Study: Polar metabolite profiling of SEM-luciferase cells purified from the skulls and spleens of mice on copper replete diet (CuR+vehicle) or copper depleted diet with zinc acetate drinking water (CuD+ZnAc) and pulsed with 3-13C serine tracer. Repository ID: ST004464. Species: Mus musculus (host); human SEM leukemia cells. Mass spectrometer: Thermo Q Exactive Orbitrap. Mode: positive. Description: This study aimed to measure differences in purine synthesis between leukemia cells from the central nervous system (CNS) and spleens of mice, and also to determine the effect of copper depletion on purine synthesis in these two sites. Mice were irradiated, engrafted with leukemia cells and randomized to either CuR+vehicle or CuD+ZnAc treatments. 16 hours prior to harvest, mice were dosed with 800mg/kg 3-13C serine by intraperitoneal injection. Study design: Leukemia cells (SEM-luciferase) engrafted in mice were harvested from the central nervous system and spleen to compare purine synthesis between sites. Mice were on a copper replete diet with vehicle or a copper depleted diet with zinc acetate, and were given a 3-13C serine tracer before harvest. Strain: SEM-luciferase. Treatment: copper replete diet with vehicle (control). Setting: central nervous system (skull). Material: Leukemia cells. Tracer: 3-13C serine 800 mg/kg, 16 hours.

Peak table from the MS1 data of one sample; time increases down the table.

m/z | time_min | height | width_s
337.026 | 9.30 | 3.9e5 | 11
553.017 | 9.30 | 3.1e5 | 14
227.063 | 9.30 | 3.1e5 | 15
158.044 | 9.30 | 3.0e5 | 24
113.034 | 9.30 | 2.8e5 | 7
428.248 | 9.30 | 2.6e5 | 11
212.162 | 9.30 | 2.4e5 | 14
119.035 | 9.30 | 2.4e5 | 7
187.071 | 9.30 | 2.3e5 | 8
509.010 | 9.30 | 2.3e5 | 15
438.195 | 9.30 | 2.0e5 | 13
209.152 | 9.30 | 1.7e5 | 9
877.018 | 9.32 | 7.7e5 | 9
192.031 | 9.32 | 7.4e5 | 14
465.964 | 9.32 | 6.6e5 | 13
742.055 | 9.32 | 5.4e5 | 7
641.999 | 9.32 | 4.5e5 | 14
789.588 | 9.32 | 4.2e5 | 54
118.122 | 9.32 | 4.0e5 | 37
932.100 | 9.32 | 3.4e5 | 8
708.454 | 9.32 | 2.9e5 | 17
395.087 | 9.32 | 2.6e5 | 10
337.065 | 9.32 | 2.5e5 | 13
95.006 | 9.32 | 2.2e5 | 9
255.003 | 9.32 | 1.9e5 | 9
427.987 | 9.34 | 8.6e5 | 13
639.038 | 9.34 | 8.3e5 | 9
471.971 | 9.34 | 3.6e5 | 11
174.039 | 9.34 | 3.1e5 | 23
354.320 | 9.34 | 3.0e5 | 50
263.068 | 9.34 | 2.7e5 | 22
378.062 | 9.34 | 2.1e5 | 13
95.005 | 9.34 | 2.1e5 | 8
179.063 | 9.34 | 1.8e5 | 10
244.052 | 9.36 | 1.1e6 | 15
184.006 | 9.36 | 7.6e5 | 21
428.035 | 9.36 | 6.4e5 | 11
232.125 | 9.36 | 6.1e5 | 14
411.142 | 9.36 | 5.7e5 | 18
428.059 | 9.36 | 4.3e5 | 16
819.093 | 9.36 | 3.8e5 | 8
178.070 | 9.36 | 3.1e5 | 52
833.010 | 9.36 | 2.8e5 | 7
363.037 | 9.36 | 2.7e5 | 11
350.058 | 9.36 | 2.6e5 | 17
775.068 | 9.36 | 2.5e5 | 10
289.045 | 9.36 | 2.1e5 | 14
158.080 | 9.36 | 1.9e5 | 15
260.045 | 9.38 | 1.5e6 | 11
235.088 | 9.38 | 1.5e6 | 16
791.123 | 9.38 | 1.0e6 | 13
126.054 | 9.38 | 6.7e5 | 13
257.036 | 9.38 | 6.5e5 | 13
187.079 | 9.38 | 5.6e5 | 16
572.033 | 9.38 | 4.4e5 | 15
184.091 | 9.38 | 3.8e5 | 14
431.359 | 9.38 | 2.8e5 | 24
461.332 | 9.38 | 2.5e5 | 132
251.179 | 9.38 | 2.4e5 | 11
96.044 | 9.38 | 2.3e5 | 34
413.370 | 9.38 | 1.9e5 | 8
71.938 | 9.38 | 1.6e5 | 16
755.110 | 9.39 | 7.4e5 | 10
319.111 | 9.39 | 3.1e5 | 10
646.010 | 9.39 | 3.1e5 | 11
152.070 | 9.39 | 3.1e5 | 23
156.065 | 9.39 | 2.6e5 | 10
266.080 | 9.39 | 2.4e5 | 6
217.079 | 9.39 | 2.2e5 | 8
129.018 | 9.39 | 2.1e5 | 9
168.065 | 9.41 | 1.5e6 | 13
192.049 | 9.41 | 1.3e6 | 15
255.058 | 9.41 | 1.2e6 | 10
175.071 | 9.41 | 1.1e6 | 22
247.088 | 9.41 | 6.9e5 | 15
722.476 | 9.41 | 6.3e5 | 154
832.008 | 9.41 | 5.1e5 | 13
965.076 | 9.41 | 4.7e5 | 17
325.062 | 9.41 | 3.8e5 | 11
307.054 | 9.41 | 3.4e5 | 16
844.407 | 9.41 | 3.4e5 | 14
123.044 | 9.41 | 3.2e5 | 9
652.018 | 9.41 | 3.1e5 | 8
446.069 | 9.41 | 3.0e5 | 10
526.398 | 9.41 | 2.9e5 | 31
145.068 | 9.41 | 2.9e5 | 8
248.071 | 9.41 | 2.7e5 | 10
285.084 | 9.41 | 2.6e5 | 39
134.117 | 9.41 | 2.6e5 | 26
570.423 | 9.41 | 2.3e5 | 10
146.044 | 9.41 | 2.1e5 | 11
106.086 | 9.41 | 2.0e5 | 16
190.107 | 9.41 | 1.8e5 | 22
360.097 | 9.43 | 1.2e6 | 15
239.027 | 9.43 | 1.2e6 | 11
424.066 | 9.43 | 4.3e5 | 9
426.966 | 9.43 | 2.8e5 | 9
205.080 | 9.43 | 2.8e5 | 23
202.107 | 9.43 | 2.6e5 | 13
637.102 | 9.43 | 2.5e5 | 6
133.079 | 9.43 | 2.2e5 | 9
426.346 | 9.43 | 2.1e5 | 25
142.049 | 9.43 | 1.9e5 | 9
210.059 | 9.45 | 9.2e5 | 19
591.004 | 9.45 | 6.1e5 | 8
365.050 | 9.45 | 3.5e5 | 21
342.087 | 9.45 | 3.1e5 | 9
232.077 | 9.45 | 2.9e5 | 65
247.160 | 9.45 | 2.5e5 | 9
242.061 | 9.45 | 2.0e5 | 9
466.033 | 9.47 | 1.5e6 | 8
353.046 | 9.47 | 5.3e5 | 10
300.073 | 9.47 | 5.2e5 | 10
776.052 | 9.47 | 4.8e5 | 11
185.091 | 9.47 | 2.8e5 | 47
347.057 | 9.47 | 2.8e5 | 5
198.075 | 9.47 | 2.3e5 | 82
545.994 | 9.49 | 1.6e6 | 9
142.019 | 9.49 | 8.7e5 | 9
771.058 | 9.49 | 8.1e5 | 8
262.096 | 9.49 | 5.5e5 | 16
607.047 | 9.49 | 5.2e5 | 8
456.051 | 9.49 | 5.2e5 | 9
646.054 | 9.49 | 5.0e5 | 15
104.103 | 9.49 | 4.4e5 | 10
912.081 | 9.49 | 4.2e5 | 7
480.059 | 9.49 | 3.9e5 | 8
83.233 | 9.49 | 3.9e5 | 7
732.023 | 9.49 | 3.7e5 | 5
274.084 | 9.49 | 3.3e5 | 14
396.062 | 9.49 | 3.2e5 | 7
83.232 | 9.49 | 3.2e5 | 10
956.111 | 9.49 | 3.0e5 | 5
202.179 | 9.49 | 2.5e5 | 11
140.070 | 9.49 | 2.1e5 | 9
245.036 | 9.51 | 1.3e6 | 14
756.141 | 9.51 | 9.0e5 | 10
276.110 | 9.51 | 3.7e5 | 9
416.049 | 9.51 | 3.3e5 | 9
204.121 | 9.51 | 2.4e5 | 24
917.075 | 9.51 | 2.2e5 | 7
457.278 | 9.53 | 1.1e6 | 357
484.076 | 9.53 | 5.7e5 | 19
992.090 | 9.53 | 4.1e5 | 9
214.069 | 9.53 | 2.9e5 | 34
142.019 | 9.55 | 1.4e6 | 17
120.966 | 9.55 | 1.0e6 | 10
386.042 | 9.55 | 7.0e5 | 11
527.046 | 9.55 | 4.8e5 | 11
104.135 | 9.55 | 1.6e5 | 26
114.091 | 9.57 | 9.3e5 | 61
939.106 | 9.57 | 7.2e5 | 7
532.086 | 9.57 | 6.9e5 | 17
778.566 | 9.57 | 5.4e5 | 11
897.164 | 9.57 | 5.2e5 | 10
712.047 | 9.57 | 5.0e5 | 10
173.201 | 9.57 | 4.4e5 | 8
939.608 | 9.57 | 4.0e5 | 9
919.591 | 9.57 | 3.2e5 | 8
838.091 | 9.57 | 2.8e5 | 10
343.279 | 9.57 | 1.7e5 | 6
283.023 | 9.59 | 1.0e6 | 7
347.151 | 9.59 | 9.9e5 | 13
371.017 | 9.59 | 9.6e5 | 24
951.112 | 9.59 | 9.1e5 | 8
868.595 | 9.59 | 8.3e5 | 8
647.052 | 9.59 | 6.6e5 | 8
142.035 | 9.59 | 6.0e5 | 11
697.068 | 9.59 | 6.0e5 | 10
353.098 | 9.59 | 5.1e5 | 16
70.120 | 9.59 | 5.0e5 | 11
142.015 | 9.59 | 4.8e5 | 9
740.076 | 9.59 | 4.7e5 | 9
116.107 | 9.59 | 4.6e5 | 39
852.067 | 9.59 | 4.6e5 | 14
80.973 | 9.59 | 4.6e5 | 17
407.085 | 9.59 | 3.9e5 | 18
634.067 | 9.59 | 3.6e5 | 9
70.119 | 9.59 | 3.5e5 | 14
727.093 | 9.59 | 3.3e5 | 6
425.157 | 9.59 | 3.1e5 | 16
312.103 | 9.59 | 2.7e5 | 40
187.070 | 9.59 | 2.6e5 | 16
668.066 | 9.59 | 2.5e5 | 7
758.059 | 9.59 | 2.5e5 | 23
972.113 | 9.59 | 2.4e5 | 6
284.033 | 9.61 | 1.2e6 | 15
220.000 | 9.61 | 8.7e5 | 17
653.040 | 9.61 | 6.4e5 | 13
988.619 | 9.61 | 6.2e5 | 7
342.996 | 9.61 | 6.0e5 | 17
798.083 | 9.61 | 3.8e5 | 9
912.137 | 9.61 | 3.6e5 | 21
794.062 | 9.61 | 3.5e5 | 10
138.042 | 9.61 | 3.5e5 | 15
214.089 | 9.61 | 3.3e5 | 33
174.075 | 9.61 | 3.1e5 | 41
86.289 | 9.61 | 2.3e5 | 5
120.080 | 9.61 | 1.8e5 | 139
918.106 | 9.62 | 1.3e6 | 9
